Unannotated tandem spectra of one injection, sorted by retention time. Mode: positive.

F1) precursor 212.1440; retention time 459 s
50-100%: m/z 212.142
15-50%: m/z 133.086 / 83.021 / 130.088 / 167.145 / 190.991 / 195.126
0-4%: m/z 197.992

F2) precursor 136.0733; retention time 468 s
50-100%: m/z 136.074
15-50%: m/z 125.839 / 116.972

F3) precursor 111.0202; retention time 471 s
50-100%: m/z 100.011 / 97.007 / 88.002
15-50%: m/z 107.927 / 105.878 / 108.990

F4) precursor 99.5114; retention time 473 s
50-100%: m/z 99.512
15-50%: m/z 88.008 / 88.022 / 97.007 / 97.574 / 97.397
0-4%: m/z 88.163 / 96.569

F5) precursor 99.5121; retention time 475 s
50-100%: m/z 88.007 / 97.011 / 89.002 / 98.008
15-50%: m/z 88.053 / 91.016

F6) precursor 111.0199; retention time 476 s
50-100%: m/z 97.009 / 98.010 / 107.013 / 100.012 / 88.007 / 105.938
15-50%: m/z 74.983 / 74.998
4-15%: m/z 78.892

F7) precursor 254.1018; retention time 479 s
50-100%: m/z 172.100 / 239.151 / 231.141 / 153.169 / 221.150 / 213.245 / 211.226 / 219.130 / 238.219
15-50%: m/z 173.104 / 231.008 / 213.091 / 95.084 / 115.977
4-15%: m/z 216.924 / 191.120

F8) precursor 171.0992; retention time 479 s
50-100%: m/z 152.938 / 92.051 / 153.068 / 153.957 / 162.969 / 135.985 / 142.066
4-15%: m/z 81.948

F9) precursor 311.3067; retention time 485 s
50-100%: m/z 311.309
15-50%: m/z 225.093 / 103.076 / 106.955 / 167.045 / 149.131 / 309.304 / 185.154 / 293.228 / 235.063 / 272.273 / 253.252 / 289.277 / 214.000 / 172.098 / 271.264

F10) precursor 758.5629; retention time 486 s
50-100%: m/z 242.906 / 233.177 / 367.242 / 143.118 / 155.054 / 339.149 / 725.906 / 489.376 / 311.304 / 400.763 / 316.199 / 393.240 / 315.298 / 395.276 / 623.267 / 406.318 / 699.007 / 338.117 / 652.509 / 327.822 / 361.360 / 448.106
15-50%: m/z 325.321 / 414.340 / 430.831 / 184.891 / 266.173 / 346.793

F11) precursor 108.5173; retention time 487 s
50-100%: m/z 98.014 / 98.152 / 108.517
15-50%: m/z 99.847

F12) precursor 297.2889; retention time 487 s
50-100%: m/z 297.292
15-50%: m/z 257.246 / 153.127 / 81.071 / 258.245 / 167.183 / 275.267 / 186.115 / 239.235 / 252.888 / 264.269 / 135.115 / 184.883 / 111.113 / 239.079 / 187.174 / 214.119 / 193.198 / 199.115 / 257.146 / 262.871 / 295.274
4-15%: m/z 201.039 / 254.154
0-4%: m/z 190.985 / 227.897

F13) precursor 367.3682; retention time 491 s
50-100%: m/z 367.370 / 365.350 / 139.182
15-50%: m/z 209.225 / 243.206 / 101.069 / 323.312 / 133.985 / 152.109 / 185.898 / 167.080 / 167.103 / 155.113 / 348.089 / 253.888 / 324.912 / 111.121 / 227.210 / 365.278 / 352.293 / 326.218 / 365.133 / 324.321 / 214.990 / 198.168 / 235.169 / 327.825 / 350.303

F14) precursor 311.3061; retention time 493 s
50-100%: m/z 311.306 / 167.115 / 81.028
15-50%: m/z 99.113 / 200.957 / 225.158 / 239.155 / 134.971 / 215.007 / 132.988 / 289.887 / 184.893 / 289.271 / 223.200 / 271.263
4-15%: m/z 111.027 / 141.975

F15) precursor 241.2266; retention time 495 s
50-100%: m/z 241.230 / 99.121
15-50%: m/z 97.103 / 185.110 / 223.167 / 180.075 / 238.218 / 221.022 / 198.114 / 182.125 / 132.994 / 224.154 / 85.099

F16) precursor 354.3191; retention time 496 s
50-100%: m/z 331.300
15-50%: m/z 332.303 / 354.316 / 117.071 / 314.294 / 111.059 / 310.315
4-15%: m/z 113.075 / 331.380 / 313.291 / 333.314 / 108.971 / 157.038 / 324.224 / 161.103 / 349.306 / 147.086 / 99.060 / 230.141 / 352.346 / 206.167 / 266.278 / 191.144 / 285.950 / 321.249 / 222.227 / 319.232 / 159.121

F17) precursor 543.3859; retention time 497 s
50-100%: m/z 543.386
15-50%: m/z 540.405 / 216.921 / 175.031 / 431.730 / 407.304 / 541.416 / 350.266 / 174.154 / 502.703 / 354.072 / 222.182
4-15%: m/z 226.119 / 500.370 / 354.675 / 219.149 / 241.232 / 341.915 / 539.348 / 213.970 / 351.883 / 457.272 / 404.904 / 496.451 / 319.349 / 320.818 / 430.847 / 187.109

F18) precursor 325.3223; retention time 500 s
50-100%: m/z 325.327
15-50%: m/z 184.891 / 111.113 / 268.152 / 137.128 / 136.076 / 158.960 / 230.866 / 287.229 / 297.300 / 205.133 / 268.116 / 280.264 / 184.146
4-15%: m/z 129.094 / 211.989 / 261.896 / 281.887
0-4%: m/z 285.288 / 289.288 / 315.690

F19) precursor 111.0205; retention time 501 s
50-100%: m/z 97.008 / 109.017
15-50%: m/z 106.014 / 88.005 / 111.017 / 89.004 / 100.013 / 98.007 / 101.013
4-15%: m/z 106.054

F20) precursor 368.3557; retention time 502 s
50-100%: m/z 368.357 / 254.107 / 350.346 / 85.099 / 285.302 / 155.099 / 107.087 / 218.867 / 211.243 / 221.150 / 322.277
15-50%: m/z 97.100 / 338.363 / 195.174 / 366.353 / 183.114 / 364.960 / 172.096 / 189.163 / 323.324 / 339.322 / 366.199 / 316.309 / 324.361 / 325.347 / 141.106 / 366.321 / 198.151

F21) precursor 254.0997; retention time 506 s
50-100%: m/z 254.101 / 172.098
15-50%: m/z 196.110 / 173.109 / 139.987
4-15%: m/z 198.061 / 239.155 / 211.974 / 107.053 / 118.959 / 147.085 / 211.233 / 212.139 / 213.113 / 140.039 / 98.077 / 184.177 / 235.092 / 170.090 / 194.077 / 227.140
0-4%: m/z 136.080

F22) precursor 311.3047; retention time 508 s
50-100%: m/z 311.302 / 152.043 / 309.281 / 185.166 / 107.966 / 253.111 / 157.986 / 272.948 / 100.115 / 184.182
15-50%: m/z 189.115 / 239.150 / 190.896 / 309.319 / 163.148 / 245.125 / 267.148 / 254.924 / 130.941 / 156.169 / 243.944 / 253.222 / 266.272 / 309.179 / 177.048 / 227.928 / 309.141 / 249.939

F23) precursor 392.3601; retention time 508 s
50-100%: m/z 392.356 / 157.107 / 112.114 / 376.355 / 390.306 / 149.020 / 281.188 / 349.357 / 350.257 / 107.082
15-50%: m/z 207.155 / 281.902 / 111.081 / 350.360 / 351.322 / 377.328 / 324.255 / 375.357 / 323.342 / 142.058 / 155.110 / 128.063 / 188.913 / 184.104 / 345.252 / 266.298 / 381.111 / 331.237

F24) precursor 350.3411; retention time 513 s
50-100%: m/z 350.342
4-15%: m/z 305.194 / 123.123 / 95.083 / 251.239 / 143.124 / 171.191 / 348.092 / 212.085 / 236.243 / 127.082 / 225.194 / 334.252 / 230.144 / 313.953 / 263.138 / 321.315 / 207.093 / 348.318 / 179.148 / 322.305 / 307.187 / 189.055 / 206.890 / 100.074 / 125.135 / 210.186 / 312.324

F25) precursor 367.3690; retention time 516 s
50-100%: m/z 367.366
15-50%: m/z 253.881 / 323.294 / 147.112 / 287.960 / 365.357 / 162.018 / 199.960 / 335.162 / 365.410 / 167.172 / 100.937 / 242.850 / 127.084 / 141.103 / 151.145 / 155.113 / 165.162 / 252.875 / 349.329 / 240.091 / 137.130 / 201.145 / 350.348 / 162.910 / 285.146 / 121.100
4-15%: m/z 201.207

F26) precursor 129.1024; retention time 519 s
50-100%: m/z 129.104
15-50%: m/z 114.736

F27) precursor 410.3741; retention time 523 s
50-100%: m/z 410.373
15-50%: m/z 224.074 / 367.375 / 304.833 / 376.322 / 136.909 / 137.149 / 236.176 / 267.240 / 408.356 / 167.144 / 223.883 / 164.115 / 394.336 / 221.167 / 266.244 / 237.250 / 377.320 / 181.026 / 293.186 / 368.366 / 408.396 / 269.266 / 378.323 / 114.096 / 257.815 / 366.384
4-15%: m/z 184.894

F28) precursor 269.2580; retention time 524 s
50-100%: m/z 269.259
15-50%: m/z 172.108 / 181.034 / 240.060 / 226.248 / 195.087 / 257.135 / 239.210 / 184.893 / 195.120 / 189.105 / 188.973 / 226.144
4-15%: m/z 134.999 / 211.121 / 210.105 / 239.167 / 186.112 / 112.047

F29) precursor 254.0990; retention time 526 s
50-100%: m/z 172.098 / 232.132
15-50%: m/z 254.101 / 133.077 / 239.148 / 167.152 / 141.024 / 136.077 / 194.083 / 184.882 / 196.037

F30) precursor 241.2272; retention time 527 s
50-100%: m/z 241.227
15-50%: m/z 172.097 / 128.901 / 106.951 / 198.216 / 123.057 / 196.138 / 197.194 / 239.161
0-4%: m/z 109.923

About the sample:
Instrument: maXis
Run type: blank
Method: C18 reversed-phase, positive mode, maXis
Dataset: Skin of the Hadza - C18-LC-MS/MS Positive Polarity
